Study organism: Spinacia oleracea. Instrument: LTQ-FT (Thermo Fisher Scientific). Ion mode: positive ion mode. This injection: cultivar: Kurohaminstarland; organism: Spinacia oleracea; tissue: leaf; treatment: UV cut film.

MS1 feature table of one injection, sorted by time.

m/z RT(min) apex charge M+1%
425.262 48.12 1.3e4 - -
502.580 48.12 1.3e4 - -
1382.041 48.12 1.2e4 - -
368.562 48.12 1.1e4 - -
789.448 48.12 9.9e3 3 173
1105.650 48.15 1.2e4 - -
195.154 48.15 1.1e4 - -
921.382 48.15 1.1e4 - -
769.489 48.18 2.1e4 - -
583.416 48.18 1.4e4 1 45
618.425 48.18 9.8e3 - -
748.484 48.18 9.2e3 - -
627.483 48.21 1.9e4 - -
614.289 48.21 1.6e4 - -
1096.619 48.21 1.2e4 - -
425.283 48.21 9.5e3 - -
792.565 48.21 9.5e3 - -
460.723 48.21 9.0e3 - -
1103.706 48.24 3.0e4 - -
585.438 48.24 2.7e4 1 39
308.001 48.24 2.3e4 - -
292.726 48.24 1.6e4 - -
1041.784 48.24 1.5e4 - -
1358.794 48.24 1.0e4 - -
502.585 48.24 9.1e3 - -
460.706 48.24 9.1e3 - -
817.560 48.27 2.6e4 1 51
1122.541 48.27 2.2e4 1 69
730.500 48.27 1.2e4 - -
789.729 48.27 1.2e4 - -
394.876 48.27 1.1e4 - -
460.686 48.27 9.3e3 - -
368.551 48.27 7.9e3 - -
567.443 48.30 2.4e4 - -
335.259 48.30 1.0e4 - -
778.554 48.33 2.1e4 1 57
832.579 48.33 1.8e4 - -
806.544 48.33 1.7e4 - -
292.726 48.33 1.7e4 2 35
614.285 48.33 1.7e4 - -
909.561 48.33 1.3e4 1 55
764.506 48.33 1.0e4 1 51
766.540 48.36 2.5e4 1 21
729.496 48.36 2.1e4 - -
691.053 48.36 1.8e4 - -
747.482 48.36 1.8e4 - -
195.154 48.36 1.4e4 - -
552.840 48.36 1.3e4 - -
460.701 48.36 1.0e4 - -
425.267 48.36 1.0e4 - -
1042.787 48.36 9.7e3 - -
307.227 48.36 8.3e3 - -
1126.536 48.36 8.2e3 1 63
834.575 48.39 1.1e4 - -
502.568 48.42 7.9e3 - -
807.547 48.45 9.0e3 1 37
614.239 48.48 1.5e4 - -
425.247 48.48 1.1e4 - -
502.559 48.48 1.0e4 - -
1105.608 48.48 9.9e3 - -
1381.999 48.48 9.9e3 - -
460.680 48.48 9.4e3 - -
568.446 48.48 9.3e3 - -
552.815 48.52 1.3e4 - -
789.725 48.52 1.3e4 - -
921.347 48.52 1.0e4 - -
1097.622 48.52 9.2e3 - -
394.872 48.52 9.1e3 - -
1120.734 48.55 1.7e4 - -
789.738 48.55 1.3e4 - -
786.466 48.55 1.1e4 - -
394.874 48.55 8.4e3 - -
602.431 48.58 9.7e3 - -
309.998 48.67 2.3e4 - -
502.580 48.67 9.1e3 - -
1184.170 48.70 2.6e4 2 81
552.829 48.70 1.3e4 - -
394.879 48.70 1.2e4 - -
789.752 48.70 1.2e4 - -
921.366 48.70 9.3e3 - -
691.030 48.73 1.6e4 - -
614.250 48.73 1.5e4 - -
425.255 48.73 9.8e3 - -
460.691 48.73 9.0e3 - -
368.554 48.73 7.9e3 - -
284.295 48.76 1.2e4 - -
541.281 48.79 1.4e4 - -
311.995 48.83 7.9e3 - -
541.282 48.92 1.6e4 - -
691.053 48.92 1.3e4 - -
614.273 48.92 1.3e4 - -
552.846 48.92 1.2e4 - -
1382.045 48.92 8.1e3 - -
308.001 48.96 2.1e4 - -
497.344 48.96 1.8e4 1 15
691.038 48.96 1.6e4 - -
614.259 48.96 1.6e4 - -
1105.651 48.96 1.0e4 - -
460.696 48.96 9.0e3 - -
921.383 48.96 8.8e3 - -
